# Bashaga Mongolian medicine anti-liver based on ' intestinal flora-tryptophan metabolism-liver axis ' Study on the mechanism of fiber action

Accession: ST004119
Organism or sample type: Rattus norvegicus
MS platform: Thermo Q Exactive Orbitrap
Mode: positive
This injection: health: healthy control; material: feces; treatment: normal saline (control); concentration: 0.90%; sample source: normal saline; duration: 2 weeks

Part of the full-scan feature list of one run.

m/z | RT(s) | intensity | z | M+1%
130.164 | 375 | 1.1e5 | - | -
186.222 | 375 | 1.1e5 | - | -
227.983 | 377 | 1.1e5 | - | -
461.363 | 379 | 8.1e5 | - | -
439.321 | 379 | 4.7e5 | - | -
281.295 | 379 | 4.0e5 | - | -
225.149 | 379 | 3.2e5 | - | -
118.123 | 379 | 3.2e5 | - | -
226.012 | 379 | 2.0e5 | - | -
102.128 | 379 | 1.9e5 | - | -
130.154 | 379 | 1.6e5 | - | -
333.205 | 379 | 1.5e5 | - | -
104.031 | 379 | 1.4e5 | - | -
243.003 | 379 | 1.4e5 | - | -
130.164 | 379 | 1.3e5 | - | -
462.259 | 381 | 1.3e6 | - | -
483.345 | 381 | 1.1e6 | 1 | 45
466.332 | 381 | 1.0e6 | 1 | 40
235.133 | 381 | 8.9e5 | 1 | 12
774.412 | 381 | 7.2e5 | 1 | 32
251.164 | 381 | 6.8e5 | - | -
612.323 | 381 | 6.4e5 | 1 | 29
367.300 | 381 | 6.2e5 | - | -
547.273 | 381 | 5.6e5 | - | -
448.323 | 381 | 3.9e5 | - | -
233.154 | 381 | 3.6e5 | - | -
779.367 | 381 | 3.5e5 | 1 | 37
200.228 | 381 | 3.5e5 | - | -
327.253 | 381 | 3.3e5 | - | -
200.229 | 381 | 3.0e5 | - | -
260.129 | 381 | 2.9e5 | - | -
368.303 | 381 | 2.7e5 | - | -
445.278 | 381 | 2.6e5 | - | -
173.133 | 381 | 2.4e5 | - | -
617.278 | 381 | 2.3e5 | - | -
242.284 | 381 | 2.2e5 | - | -
193.159 | 381 | 1.9e5 | - | -
148.133 | 381 | 1.9e5 | - | -
429.300 | 381 | 1.9e5 | - | -
445.241 | 381 | 1.9e5 | - | -
181.065 | 381 | 1.8e5 | - | -
399.290 | 381 | 1.8e5 | - | -
219.138 | 381 | 1.7e5 | - | -
517.351 | 381 | 1.6e5 | - | -
207.138 | 381 | 1.6e5 | - | -
862.500 | 381 | 1.6e5 | - | -
545.323 | 381 | 1.1e5 | - | -
515.371 | 381 | 1.1e5 | - | -
423.326 | 383 | 1.8e6 | 1 | 27
177.164 | 383 | 8.2e5 | - | -
105.034 | 383 | 6.2e5 | - | -
413.342 | 383 | 4.8e5 | 1 | 29
247.170 | 383 | 3.4e5 | - | -
494.324 | 383 | 2.9e5 | - | -
367.246 | 383 | 2.6e5 | - | -
471.312 | 383 | 2.0e5 | - | -
101.509 | 383 | 1.1e5 | - | -
473.327 | 385 | 9.8e5 | - | -
300.290 | 385 | 7.0e5 | - | -
385.343 | 385 | 5.3e5 | - | -
189.164 | 385 | 4.5e5 | - | -
468.259 | 385 | 2.9e5 | - | -
401.342 | 385 | 2.3e5 | - | -
463.342 | 385 | 2.3e5 | - | -
395.331 | 385 | 2.0e5 | - | -
301.216 | 385 | 1.1e5 | - | -
230.064 | 388 | 9.4e5 | - | -
407.331 | 388 | 9.2e5 | 1 | 32
249.185 | 388 | 5.4e5 | - | -
311.698 | 388 | 4.2e5 | 2 | 45
358.332 | 388 | 3.8e5 | - | -
411.362 | 388 | 3.8e5 | - | -
356.353 | 388 | 3.7e5 | - | -
423.362 | 388 | 3.5e5 | - | -
320.685 | 388 | 3.2e5 | - | -
514.318 | 388 | 2.7e5 | - | -
167.982 | 388 | 2.6e5 | - | -
231.175 | 388 | 2.4e5 | - | -
207.175 | 388 | 1.5e5 | - | -
191.180 | 388 | 1.1e5 | - | -
217.195 | 388 | 1.1e5 | - | -
211.004 | 388 | 1.0e5 | - | -
199.988 | 390 | 7.8e5 | - | -
411.289 | 390 | 3.3e5 | - | -
344.280 | 390 | 2.2e5 | - | -
462.259 | 392 | 1.9e6 | 1 | 20
422.266 | 392 | 1.4e6 | 1 | 26
337.274 | 392 | 8.8e5 | - | -
219.174 | 392 | 5.9e5 | - | -
328.321 | 392 | 4.6e5 | - | -
631.359 | 392 | 4.4e5 | 1 | 31
112.520 | 392 | 4.1e5 | - | -
599.392 | 392 | 2.4e5 | - | -
586.359 | 392 | 2.2e5 | - | -
674.468 | 392 | 1.8e5 | - | -
494.197 | 392 | 1.7e5 | - | -
110.068 | 392 | 1.1e5 | - | -
288.629 | 392 | 1.1e5 | - | -
447.311 | 392 | 1.1e5 | - | -
125.096 | 392 | 1.0e5 | - | -
